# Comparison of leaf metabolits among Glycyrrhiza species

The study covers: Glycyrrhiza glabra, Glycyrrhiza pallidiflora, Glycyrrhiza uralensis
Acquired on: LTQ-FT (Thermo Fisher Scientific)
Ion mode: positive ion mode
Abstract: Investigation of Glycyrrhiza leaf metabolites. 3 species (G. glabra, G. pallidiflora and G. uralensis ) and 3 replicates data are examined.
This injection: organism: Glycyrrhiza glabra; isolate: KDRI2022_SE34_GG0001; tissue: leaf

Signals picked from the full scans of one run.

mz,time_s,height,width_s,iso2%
810.417,89,5.4e4,13,-
609.276,302,1.3e5,14,-
304.639,302,3.2e4,9,-
439.933,306,4.3e4,9,-
308.001,306,3.1e4,14,-
410.951,307,5.0e4,7,-
280.991,307,4.8e4,10,-
208.036,307,4.1e4,12,-
267.008,307,2.5e4,10,-
208.039,309,1.1e5,12,-
266.016,309,6.4e4,4,-
280.988,309,6.0e4,10,-
265.014,309,3.7e4,10,-
280.996,309,3.6e4,9,-
265.011,310,5.5e4,12,-
376.038,310,3.5e4,9,-
208.038,310,3.2e4,12,-
266.017,311,6.4e4,12,-
213.018,311,5.3e4,8,-
281.994,311,3.1e4,9,-
325.144,314,2.8e4,13,-
309.998,318,2.9e4,19,-
308.001,320,3.9e4,7,-
325.144,321,4.0e4,11,-
257.081,321,2.9e4,13,-
376.038,323,9.7e4,14,73
309.998,323,3.3e4,11,-
380.032,323,2.6e4,11,-
235.181,324,4.5e4,23,-
308.001,324,3.3e4,11,-
235.177,324,2.4e4,17,-
810.416,326,3.5e4,25,-
680.225,327,3.2e4,8,-
1139.653,329,8.0e4,11,23
287.162,330,7.8e4,17,-
548.688,330,2.9e4,8,-
647.237,330,2.5e4,15,-
410.986,332,3.9e4,6,-
632.650,332,2.5e4,8,-
494.947,333,3.1e4,8,-
578.909,335,4.5e4,8,-
662.870,335,3.8e4,8,-
746.832,335,3.3e4,8,-
830.794,335,2.9e4,5,-
442.796,336,2.6e4,14,-
458.765,336,2.5e4,9,-
878.579,338,6.2e4,11,-
1046.501,338,3.9e4,9,-
962.540,338,3.4e4,11,-
630.689,338,2.8e4,11,-
585.711,338,2.5e4,8,-
880.577,339,5.1e4,9,-
964.539,339,4.1e4,11,-
1048.499,339,4.0e4,9,-
374.805,339,3.7e4,9,-
542.712,339,3.3e4,12,-
710.621,339,2.9e4,11,-
546.728,339,2.9e4,12,-
668.674,339,2.8e4,9,-
626.667,339,2.7e4,12,-
208.884,339,2.5e4,12,-
714.651,339,2.4e4,11,-
544.730,341,1.2e5,12,-
206.886,341,1.1e5,15,-
292.846,341,9.1e4,14,-
794.617,341,8.5e4,12,53
460.768,341,8.5e4,12,-
290.841,341,8.3e4,12,-
594.703,341,6.7e4,6,-
376.807,341,5.3e4,14,-
374.799,341,5.1e4,12,-
206.885,341,4.2e4,14,-
290.845,341,4.1e4,12,-
678.665,341,3.7e4,6,-
458.756,341,3.1e4,14,-
526.758,341,3.1e4,14,-
292.840,341,2.7e4,12,-
651.796,341,2.7e4,12,-
206.883,342,4.8e4,15,-
213.075,347,6.4e4,5,-
235.181,353,3.1e4,13,-
598.139,355,6.8e4,10,-
557.112,355,2.7e4,15,-
560.182,357,5.6e4,8,-
638.251,361,4.5e4,9,-
476.198,364,9.9e4,9,-
652.230,364,5.7e4,12,-
564.214,366,1.4e5,10,-
490.177,366,1.1e5,12,-
439.142,366,7.4e4,10,-
381.080,366,4.7e4,10,-
490.213,366,3.1e4,10,-
504.193,368,9.7e4,10,-
365.106,368,3.6e4,12,-
395.095,368,2.9e4,17,-
389.166,371,4.0e4,8,-
324.115,373,4.2e4,10,-
1189.437,373,2.4e4,10,-
533.194,376,6.5e4,9,-
353.114,376,3.2e4,9,-
